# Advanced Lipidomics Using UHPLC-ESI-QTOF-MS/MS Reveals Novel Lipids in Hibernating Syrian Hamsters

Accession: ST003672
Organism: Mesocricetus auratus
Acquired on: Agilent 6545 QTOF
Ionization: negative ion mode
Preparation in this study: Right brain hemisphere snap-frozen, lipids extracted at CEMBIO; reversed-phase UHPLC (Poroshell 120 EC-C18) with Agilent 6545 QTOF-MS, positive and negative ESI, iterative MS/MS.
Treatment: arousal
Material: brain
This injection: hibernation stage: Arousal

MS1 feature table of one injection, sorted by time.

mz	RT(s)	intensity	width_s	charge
101.001	813	9.8e2	3	-
1091.925	813	9.6e2	10	-
481.025	813	9.7e2	255	-
888.802	814	1.3e3	4	1
115.919	814	5.1e3	345	-
257.238	814	2.9e3	368	-
549.560	814	1.8e3	7	1
1090.922	814	1.5e3	8	-
997.012	815	2.2e3	343	-
905.828	817	2.5e3	8	1
313.166	817	1.2e3	130	-
1015.817	819	1.4e3	6	1
907.846	820	1.1e3	6	-
890.817	823	4.3e3	4	1
797.734	823	9.5e2	6	1
794.759	824	4.2e3	8	1
838.785	824	2.1e3	10	1
1053.885	825	1.8e3	5	1
932.876	828	1.3e3	8	1
563.576	830	1.4e3	12	-
413.038	831	1.1e3	95	-
341.268	831	9.8e2	151	-
892.833	832	1.1e3	8	1
936.859	832	9.4e2	8	1
920.864	833	1.7e3	7	1
868.001	834	1.1e3	307	-
808.775	839	1.7e3	10	-
890.817	839	1.0e3	4	-
820.775	840	1.2e3	7	1
297.278	842	1.5e3	255	-
934.870	845	1.4e3	9	-
933.860	845	1.4e3	9	-
900.944	846	1.0e3	80	-
353.202	848	1.3e3	152	-
143.021	848	1.2e3	36	-
299.257	848	1.2e3	296	-
297.242	849	2.5e3	368	1
509.019	851	1.4e3	310	-
304.046	851	1.3e3	43	-
965.998	851	9.9e2	184	-
